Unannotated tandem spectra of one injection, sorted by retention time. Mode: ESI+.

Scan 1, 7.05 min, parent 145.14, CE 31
dominant (> 20 %):
127.02 85.11 99.10
minor (≤ 5 %):
86.13 103.17

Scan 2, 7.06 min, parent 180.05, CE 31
dominant (> 20 %):
163.06 162.00 133.11 134.15 151.00 152.08
intermediate (5–20 %):
161.05 135.16 132.13 146.96
minor (≤ 5 %):
105.07 145.09 138.15 137.01

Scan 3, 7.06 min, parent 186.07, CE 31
dominant (> 20 %):
170.06 167.09 110.12 169.07 168.22
intermediate (5–20 %):
143.00 139.14 157.14 120.10 104.15 95.10 151.06 140.10 123.19 77.14 111.20 149.17
minor (≤ 5 %):
153.01 144.15 142.35 138.17 158.20 126.17 145.92

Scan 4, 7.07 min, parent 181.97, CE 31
dominant (> 20 %):
134.12 133.16 135.19 164.00
intermediate (5–20 %):
163.21 154.12 136.10
minor (≤ 5 %):
153.09

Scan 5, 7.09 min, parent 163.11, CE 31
dominant (> 20 %):
107.12 145.97 145.07 89.13
intermediate (5–20 %):
117.08 131.99 144.02 134.03 119.04 100.91 135.03
minor (≤ 5 %):
147.10 135.97 131.07 121.14

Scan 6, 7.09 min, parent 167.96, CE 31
dominant (> 20 %):
150.06 149.22 121.12 151.10 140.18 139.08
intermediate (5–20 %):
122.18 123.20 107.12 125.12 105.17 126.11 148.47 109.21 124.14
minor (≤ 5 %):
108.29 111.16 136.11 131.03

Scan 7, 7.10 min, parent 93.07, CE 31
dominant (> 20 %):
75.13
intermediate (5–20 %):
57.13

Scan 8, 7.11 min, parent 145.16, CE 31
dominant (> 20 %):
127.04 85.12 99.18
minor (≤ 5 %):
86.21 102.04 103.21

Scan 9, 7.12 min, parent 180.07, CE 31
dominant (> 20 %):
163.02 162.01 133.15 134.14 151.01 152.10
intermediate (5–20 %):
161.08 135.18 132.24 145.06
minor (≤ 5 %):
123.21 105.05 137.32 165.15 138.15 147.05

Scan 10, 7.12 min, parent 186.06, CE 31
dominant (> 20 %):
169.97 167.04 110.13 169.01 168.06 142.98
intermediate (5–20 %):
157.08 139.10 119.98 104.15 123.14 95.11 140.16 151.14 77.03
minor (≤ 5 %):
158.18 111.13 138.14 149.12 124.95 141.06 126.09

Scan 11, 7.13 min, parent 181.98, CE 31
dominant (> 20 %):
134.14 133.17 135.12 163.98
intermediate (5–20 %):
163.22 154.17 136.17
minor (≤ 5 %):
153.06 162.02

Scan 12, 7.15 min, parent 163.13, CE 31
dominant (> 20 %):
107.07 145.96 89.08 145.05 117.06
intermediate (5–20 %):
132.02 135.10 119.08 100.96 134.01 147.17 144.03 105.12
minor (≤ 5 %):
131.06 135.96 121.16 127.18 118.10 103.07

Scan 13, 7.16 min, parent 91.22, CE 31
dominant (> 20 %):
73.15

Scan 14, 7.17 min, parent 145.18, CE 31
dominant (> 20 %):
127.03 85.11 99.09
minor (≤ 5 %):
86.13 103.19

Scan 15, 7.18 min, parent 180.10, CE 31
dominant (> 20 %):
163.05 134.14 133.11 162.00 152.07 151.00 135.17 161.20
intermediate (5–20 %):
132.28 145.15
minor (≤ 5 %):
153.03 105.13 147.13

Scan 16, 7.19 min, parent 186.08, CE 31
dominant (> 20 %):
170.09 167.08 169.06 110.08 168.27
intermediate (5–20 %):
142.92 120.06 104.05 157.19 139.09 140.17 123.16 151.15 95.15 77.16
minor (≤ 5 %):
158.25 111.15 149.07 126.07 125.07

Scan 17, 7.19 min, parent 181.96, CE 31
dominant (> 20 %):
134.11 133.10 135.13 163.94
intermediate (5–20 %):
163.17 154.09 136.15
minor (≤ 5 %):
165.09 162.03

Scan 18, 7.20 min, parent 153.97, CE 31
dominant (> 20 %):
135.95 135.08
intermediate (5–20 %):
109.21 95.11 107.07 125.10
minor (≤ 5 %):
121.06 93.18 108.22 137.15 126.14

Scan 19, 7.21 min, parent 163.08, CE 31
dominant (> 20 %):
107.09 145.97 89.07 145.11 117.07
intermediate (5–20 %):
144.05 101.05 118.99 132.00 135.08 147.13
minor (≤ 5 %):
127.11 134.07 136.05 131.09

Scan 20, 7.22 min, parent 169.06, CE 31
dominant (> 20 %):
151.10 141.19
intermediate (5–20 %):
123.14 150.22 109.14 107.21 140.10
minor (≤ 5 %):
152.20

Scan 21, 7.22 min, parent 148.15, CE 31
dominant (> 20 %):
130.09 102.11 129.05
intermediate (5–20 %):
101.12 88.18
minor (≤ 5 %):
131.08 121.17

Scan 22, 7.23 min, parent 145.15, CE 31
dominant (> 20 %):
127.03 85.12 99.08
intermediate (5–20 %):
86.17
minor (≤ 5 %):
103.15 101.99

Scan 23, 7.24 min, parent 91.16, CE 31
dominant (> 20 %):
73.09

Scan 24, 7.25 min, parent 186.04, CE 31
dominant (> 20 %):
170.02 167.07 169.12 110.12 168.15
intermediate (5–20 %):
143.08 120.10 139.12 157.02 123.14 104.07 95.16 151.14 77.14 140.10
minor (≤ 5 %):
125.09 111.14 126.17 158.21 149.06 138.18

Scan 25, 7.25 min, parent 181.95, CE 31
dominant (> 20 %):
134.16 133.14 135.12 164.01
intermediate (5–20 %):
163.34 154.16 136.08
minor (≤ 5 %):
153.28

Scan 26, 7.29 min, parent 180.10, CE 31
dominant (> 20 %):
163.12 162.05 134.12 133.15 152.09 151.07
intermediate (5–20 %):
135.22 161.17 132.16 145.11
minor (≤ 5 %):
123.22 105.03 153.03

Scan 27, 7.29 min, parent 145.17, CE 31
dominant (> 20 %):
127.03 85.13 99.10
intermediate (5–20 %):
86.16
minor (≤ 5 %):
103.08

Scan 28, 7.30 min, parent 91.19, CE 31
dominant (> 20 %):
73.07

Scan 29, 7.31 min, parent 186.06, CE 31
dominant (> 20 %):
170.01 167.05 169.15 110.12 168.20 142.90
intermediate (5–20 %):
139.16 157.08 104.14 120.12 123.22 95.08 151.16 77.07 111.09 140.06
minor (≤ 5 %):
149.14 126.14 158.21 146.05 138.00 125.19

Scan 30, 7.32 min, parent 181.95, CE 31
dominant (> 20 %):
134.13 133.16 135.13 163.99
intermediate (5–20 %):
163.27 154.09 136.18
minor (≤ 5 %):
153.31 165.08 161.97

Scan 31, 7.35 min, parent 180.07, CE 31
dominant (> 20 %):
163.14 134.12 162.01 133.13 150.94 152.09
intermediate (5–20 %):
161.00 135.19 132.30 145.06
minor (≤ 5 %):
146.94 105.09 165.15 123.14

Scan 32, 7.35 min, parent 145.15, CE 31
dominant (> 20 %):
127.05 85.13
intermediate (5–20 %):
99.16 86.13
minor (≤ 5 %):
103.15

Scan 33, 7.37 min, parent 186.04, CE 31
dominant (> 20 %):
170.02 167.09 169.02 110.08 168.07
intermediate (5–20 %):
157.09 143.03 120.02 139.10 104.09 123.16 95.05 151.17 77.11 140.12 111.15
minor (≤ 5 %):
158.10 149.05 142.40 126.13 138.26

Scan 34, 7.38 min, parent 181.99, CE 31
dominant (> 20 %):
134.11 133.17 135.12 163.98
intermediate (5–20 %):
163.24 154.10
minor (≤ 5 %):
136.12 164.98 153.12 162.13

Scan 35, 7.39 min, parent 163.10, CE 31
dominant (> 20 %):
107.14 89.12 145.98
intermediate (5–20 %):
145.12 117.06 131.99 134.06 144.22 101.15 119.06 135.05
minor (≤ 5 %):
118.00 131.06 147.09 105.14 126.97 135.98

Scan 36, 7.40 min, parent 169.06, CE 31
dominant (> 20 %):
151.07 141.18
intermediate (5–20 %):
123.21 150.24 109.21 107.11 152.07 140.11
minor (≤ 5 %):
122.06

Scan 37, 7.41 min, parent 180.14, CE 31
dominant (> 20 %):
163.12 134.13 133.16 162.06 152.11
intermediate (5–20 %):
135.22 151.14 161.17 132.28
minor (≤ 5 %):
145.08 138.21 165.17

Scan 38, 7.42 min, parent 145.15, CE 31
dominant (> 20 %):
127.03 85.10
intermediate (5–20 %):
99.08 86.11 103.19

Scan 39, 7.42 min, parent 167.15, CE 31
dominant (> 20 %):
121.09 149.04 120.10 139.13 138.10
intermediate (5–20 %):
150.02 107.09 148.09 123.14 125.10 135.01 124.11 140.14 95.15 105.17 122.10 126.06 109.15
minor (≤ 5 %):
137.14 131.14 111.15

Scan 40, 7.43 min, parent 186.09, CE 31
dominant (> 20 %):
170.07 167.06 110.06 169.07 168.24
intermediate (5–20 %):
142.88 120.09 157.13 139.09 123.06 104.04 95.02 77.09 151.07 140.18 111.11
minor (≤ 5 %):
158.20 141.13 126.12 144.07 138.11

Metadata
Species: Rattus norvegicus
Instrument: Thermo Q Exactive Orbitrap
Study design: Study of cerebral metabolite pools in rat brain after acute cocaine injection and after withdrawal following repeated cocaine, compared with controls.
Material: brain tissue
Method: positive mode, reversed phase C18-PFP
Sample: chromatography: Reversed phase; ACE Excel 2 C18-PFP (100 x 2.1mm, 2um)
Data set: Cocaine administration and withdrawal
Accession: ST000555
